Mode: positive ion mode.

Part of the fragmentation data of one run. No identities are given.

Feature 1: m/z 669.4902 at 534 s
Major [>20%]	669.489
Minor [<20%]	108.087, 117.093, 175.132, 195.150, 255.229, 267.170, 285.811, 505.329, 622.421, 624.160, 666.486, 667.457, 667.514

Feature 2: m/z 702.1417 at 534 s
Major [>20%]	83.086, 108.087, 117.090, 429.251, 647.002, 684.486, 685.448, 698.464, 698.535, 698.991, 699.508, 699.538, 700.492, 702.134

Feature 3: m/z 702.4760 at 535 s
Major [>20%]	117.091, 698.985, 699.532, 700.483, 700.551, 702.469
Minor [<20%]	195.808, 215.152, 255.154, 282.271, 373.244, 698.550, 700.383, 700.815

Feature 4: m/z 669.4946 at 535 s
Major [>20%]	669.493
Minor [<20%]	117.094, 175.129, 189.111, 193.138, 217.150, 413.266, 470.321, 489.327, 563.377, 665.918, 666.461, 666.684, 667.351

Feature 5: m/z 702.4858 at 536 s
Major [>20%]	97.067, 108.086, 137.104, 175.094, 219.159, 291.208, 307.703, 603.471, 698.475, 699.002, 699.480, 699.528, 699.961, 700.552

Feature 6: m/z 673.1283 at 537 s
Major [>20%]	89.058, 108.086, 115.074, 117.095, 247.842, 351.913, 389.253, 669.502, 670.499, 671.443, 671.489, 673.124
Minor [<20%]	83.086, 624.090

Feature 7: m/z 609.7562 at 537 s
Major [>20%]	108.087, 606.596, 607.578, 609.749
Minor [<20%]	117.093, 197.141, 243.208, 260.241, 283.267, 310.332, 588.538, 606.414, 606.544, 607.462

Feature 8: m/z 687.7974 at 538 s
Major [>20%]	684.466, 685.450, 685.494, 687.795
Minor [<20%]	117.090, 166.128, 173.161, 216.160, 225.153, 273.191, 278.950, 638.438, 655.544, 684.744

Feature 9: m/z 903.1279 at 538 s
Major [>20%]	903.125
Minor [<20%]	157.133, 262.189, 272.161, 275.222, 309.223, 309.278, 389.241, 600.455, 631.435, 785.559, 857.527, 899.661, 900.602

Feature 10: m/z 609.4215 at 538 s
Major [>20%]	166.123, 260.236, 588.526, 609.421
Minor [<20%]	159.121, 206.151, 231.229, 264.181, 302.209, 362.243, 423.357, 589.532, 606.573, 607.417

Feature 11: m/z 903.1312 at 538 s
Major [>20%]	900.635, 903.119
Minor [<20%]	166.129, 175.133, 215.151, 231.161, 233.182, 254.175, 319.224, 429.262, 503.373, 899.659, 901.009, 901.594

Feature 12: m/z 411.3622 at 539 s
Major [>20%]	409.348, 411.364
Minor [<20%]	82.075, 111.117, 121.102, 139.056, 143.082, 197.131, 216.103, 241.111, 275.268, 365.293, 391.205, 409.303

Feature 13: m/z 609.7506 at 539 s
Major [>20%]	588.539, 609.752
Minor [<20%]	117.090, 175.134, 179.072, 223.130, 260.239, 282.288, 447.286, 464.325, 570.528, 589.540, 606.607, 607.562

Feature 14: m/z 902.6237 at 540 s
Major [>20%]	902.622
Minor [<20%]	97.065, 233.178, 373.755, 621.419, 748.511, 883.040, 898.942, 899.636, 899.678, 900.164, 900.666, 900.843, 901.122

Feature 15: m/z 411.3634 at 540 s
Major [>20%]	411.365
Minor [<20%]	95.087, 123.105, 158.081, 161.133, 163.144, 201.159, 205.871, 247.237, 257.045, 282.229, 396.421, 409.108, 409.376

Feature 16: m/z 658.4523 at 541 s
Major [>20%]	401.230, 656.496, 658.443
Minor [<20%]	166.129, 209.140, 331.220, 347.221, 383.262, 402.232, 403.239, 411.366, 412.376, 655.511, 656.546

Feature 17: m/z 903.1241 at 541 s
Major [>20%]	901.617, 903.129
Minor [<20%]	115.082, 203.051, 243.163, 389.246, 563.364, 645.390, 824.533, 899.657, 899.692, 900.150, 901.088, 901.162

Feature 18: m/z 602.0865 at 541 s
Major [>20%]	411.363, 412.365
Minor [<20%]	108.086, 157.122, 302.207, 317.174, 319.199, 409.757, 411.411, 413.370, 598.900, 599.483, 599.751, 600.470

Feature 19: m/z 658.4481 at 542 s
Major [>20%]	137.110, 186.122, 658.446
Minor [<20%]	87.042, 108.085, 115.077, 175.138, 233.171, 244.164, 298.135, 401.224, 403.246, 655.364, 656.535

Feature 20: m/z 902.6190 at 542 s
Major [>20%]	902.625
Minor [<20%]	108.085, 175.134, 217.094, 233.178, 260.183, 356.913, 505.337, 622.472, 843.244, 899.287, 899.943, 900.642, 901.114

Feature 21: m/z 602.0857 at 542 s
Major [>20%]	411.363, 412.366
Minor [<20%]	117.092, 175.130, 247.829, 255.168, 271.236, 273.192, 282.282, 285.865, 317.171, 381.253, 413.377, 467.316

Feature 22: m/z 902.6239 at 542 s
Major [>20%]	902.621
Minor [<20%]	108.089, 259.153, 265.176, 329.231, 509.173, 564.385, 606.913, 853.563, 898.606, 899.111, 899.642, 900.130, 900.647

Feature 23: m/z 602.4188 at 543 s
Major [>20%]	317.174, 319.177, 389.254, 411.365, 412.366
Minor [<20%]	186.123, 247.831, 273.190, 371.242, 408.771, 413.365, 496.339, 505.331, 599.728

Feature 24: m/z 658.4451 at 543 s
Major [>20%]	658.446
Minor [<20%]	101.097, 108.084, 137.106, 175.129, 235.105, 252.167, 384.275, 401.229, 403.243, 505.326, 593.551, 655.498, 656.537

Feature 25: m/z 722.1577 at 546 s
Major [>20%]	110.060, 117.094, 195.149, 215.143, 281.851, 322.712, 379.736, 465.280, 468.278, 494.003, 719.513, 720.044, 720.553, 722.153

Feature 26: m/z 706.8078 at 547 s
Major [>20%]	99.082, 108.087, 123.117, 175.129, 180.105, 305.888, 307.956, 479.326, 564.366, 621.160, 650.951, 703.525, 704.484, 706.812

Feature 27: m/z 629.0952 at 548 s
Major [>20%]	108.091, 117.090, 629.091
Minor [<20%]	99.081, 175.132, 190.902, 196.136, 244.166, 310.317, 319.198, 395.243, 403.273, 503.332, 627.409

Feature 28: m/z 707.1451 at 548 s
Major [>20%]	175.133, 705.521, 707.144
Minor [<20%]	99.083, 113.069, 166.127, 286.846, 302.198, 339.247, 351.235, 483.350, 703.503, 704.495, 704.984

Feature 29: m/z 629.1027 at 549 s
Major [>20%]	87.046, 175.128, 177.110, 190.902, 215.138, 233.174, 240.833, 331.217, 373.233, 390.793, 409.273, 462.263, 479.860, 505.326

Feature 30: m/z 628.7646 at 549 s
Major [>20%]	117.091, 166.128, 628.757
Minor [<20%]	108.087, 115.080, 137.106, 175.136, 190.904, 195.805, 208.910, 290.836, 447.289, 625.442, 626.463

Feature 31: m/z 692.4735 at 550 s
Major [>20%]	195.148, 692.464
Minor [<20%]	115.081, 233.176, 271.226, 273.181, 273.208, 467.305, 493.339, 505.337, 535.540, 537.354, 679.294, 690.487

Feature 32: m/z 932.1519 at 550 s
Major [>20%]	932.144
Minor [<20%]	157.171, 233.179, 309.866, 347.184, 505.336, 817.550, 852.107, 919.100, 925.075, 928.624, 929.168, 929.633, 930.141

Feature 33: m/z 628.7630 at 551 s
Major [>20%]	190.903, 628.764
Minor [<20%]	117.093, 157.187, 175.135, 186.122, 264.182, 287.177, 302.210, 380.247, 427.810, 625.466, 625.499, 625.951

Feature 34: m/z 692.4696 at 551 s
Major [>20%]	692.469
Minor [<20%]	99.078, 137.107, 166.124, 177.116, 190.906, 195.151, 234.175, 244.169, 375.250, 621.395, 689.490, 689.651, 690.453

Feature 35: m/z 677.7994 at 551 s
Major [>20%]	117.093, 677.795
Minor [<20%]	166.128, 175.133, 195.158, 233.174, 280.271, 291.236, 331.226, 389.252, 389.275, 523.362, 647.781, 662.348

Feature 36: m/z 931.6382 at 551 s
Major [>20%]	931.641
Minor [<20%]	265.103, 544.364, 570.906, 621.414, 679.485, 852.078, 853.125, 868.905, 878.249, 880.622, 928.649, 928.863, 929.692

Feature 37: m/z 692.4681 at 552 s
Major [>20%]	692.466
Minor [<20%]	81.033, 87.043, 101.097, 117.091, 166.124, 190.907, 208.916, 273.187, 358.811, 535.361, 689.491, 690.477, 690.824

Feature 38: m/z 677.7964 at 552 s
Major [>20%]	677.790
Minor [<20%]	87.044, 117.089, 137.105, 195.151, 215.152, 228.155, 350.323, 466.812, 468.815, 535.336, 670.627, 674.523, 675.457

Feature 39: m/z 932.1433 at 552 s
Major [>20%]	932.148
Minor [<20%]	157.120, 204.079, 308.100, 311.780, 383.174, 494.103, 755.177, 764.013, 860.930, 927.653, 929.167, 929.686, 930.632

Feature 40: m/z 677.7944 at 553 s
Major [>20%]	108.086, 175.135, 677.799
Minor [<20%]	101.093, 117.092, 133.082, 190.128, 254.168, 287.199, 292.934, 339.251, 619.084, 675.455, 675.506

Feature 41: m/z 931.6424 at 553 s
Major [>20%]	931.646
Minor [<20%]	108.080, 117.090, 241.075, 253.198, 267.118, 284.806, 395.323, 697.140, 699.983, 878.567, 928.564, 929.167, 929.678

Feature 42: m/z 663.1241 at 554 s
Major [>20%]	108.087, 115.074, 117.092, 137.106, 175.134, 267.125, 284.810, 383.143, 447.300, 660.932, 661.489, 661.535, 663.115
Minor [<20%]	477.313

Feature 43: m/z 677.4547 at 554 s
Major [>20%]	674.489, 675.465, 677.453
Minor [<20%]	108.085, 157.103, 217.183, 233.183, 253.845, 282.283, 365.729, 387.239, 674.549, 674.980, 675.604

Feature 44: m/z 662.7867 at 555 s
Major [>20%]	662.780
Minor [<20%]	186.120, 187.107, 260.190, 273.193, 394.751, 403.261, 535.347, 659.468, 659.521, 660.423, 660.465, 660.540, 660.943

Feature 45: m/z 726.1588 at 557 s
Major [>20%]	175.135, 186.129, 195.143, 196.069, 201.057, 215.147, 262.208, 395.369, 556.443, 649.370, 722.558, 723.536, 723.574, 724.496

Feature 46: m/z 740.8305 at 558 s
Major [>20%]	117.095, 157.120, 209.128, 237.227, 259.851, 296.269, 485.285, 515.364, 726.140, 737.494, 737.625, 738.488, 739.211, 740.824

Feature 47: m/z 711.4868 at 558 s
Major [>20%]	117.094, 166.127, 209.074, 244.167, 709.481, 711.482
Minor [<20%]	87.053, 99.079, 115.075, 215.152, 265.140, 709.542, 709.604, 709.757

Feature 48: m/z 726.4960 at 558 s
Major [>20%]	89.063, 115.073, 117.088, 391.179, 426.802, 723.477, 723.520, 723.992, 724.247, 724.508, 724.581, 724.763, 724.994, 726.492

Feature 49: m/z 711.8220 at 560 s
Major [>20%]	99.076, 108.087, 117.093, 166.129, 195.150, 195.794, 377.783, 382.268, 474.317, 563.387, 576.378, 583.880, 708.492, 710.234

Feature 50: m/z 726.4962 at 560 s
Major [>20%]	724.248, 724.490, 726.496
Minor [<20%]	79.063, 99.082, 147.095, 166.135, 223.098, 233.179, 411.365, 419.286, 495.315, 722.573, 724.737

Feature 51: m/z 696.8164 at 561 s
Major [>20%]	166.125, 186.123, 190.903, 272.207, 283.264, 331.217, 407.204, 505.338, 584.729, 693.449, 693.611, 694.919, 695.004, 696.809

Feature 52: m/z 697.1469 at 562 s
Major [>20%]	101.100, 137.107, 175.133, 190.904, 441.306, 695.469, 697.143
Minor [<20%]	117.089, 195.802, 409.272, 515.228, 631.657, 693.463, 693.575

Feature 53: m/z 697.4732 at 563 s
Major [>20%]	117.092, 195.152, 694.516, 694.982, 695.458, 695.730, 697.473
Minor [<20%]	233.179, 273.205, 313.218, 505.329, 505.366, 695.190, 695.231

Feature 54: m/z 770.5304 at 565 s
Major [>20%]	262.254, 767.763, 768.277, 770.520
Minor [<20%]	243.807, 313.209, 473.394, 701.474, 711.813, 767.529, 767.593, 768.017, 768.552, 768.594

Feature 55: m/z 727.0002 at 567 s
Major [>20%]	724.013, 724.484, 724.532, 727.002
Minor [<20%]	223.808, 283.263, 359.206, 424.759, 469.288, 647.466, 667.115, 685.431, 723.498, 724.230

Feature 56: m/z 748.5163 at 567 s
Major [>20%]	745.506, 745.839, 746.187, 748.511
Minor [<20%]	99.085, 122.105, 175.134, 469.308, 696.811, 709.475, 735.775, 745.943, 746.513, 746.855

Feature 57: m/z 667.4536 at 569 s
Major [>20%]	108.086, 115.078, 253.138, 257.162, 496.269, 664.461, 665.948, 667.458
Minor [<20%]	95.086, 283.261, 299.264, 312.154, 483.523, 563.370

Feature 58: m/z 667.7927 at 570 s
Major [>20%]	87.044, 108.085, 117.089, 667.791
Minor [<20%]	137.104, 166.125, 232.129, 364.275, 505.337, 647.991, 664.446, 664.485, 665.473, 665.564

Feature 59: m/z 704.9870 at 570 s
Major [>20%]	518.333, 704.985
Minor [<20%]	93.070, 99.049, 159.138, 177.121, 209.089, 270.130, 271.048, 302.721, 306.206, 386.757, 701.497, 702.001

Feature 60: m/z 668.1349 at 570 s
Major [>20%]	99.079, 108.085, 137.109, 166.128, 260.229, 283.263, 291.215, 315.874, 367.136, 551.280, 561.317, 666.212, 666.451, 666.591
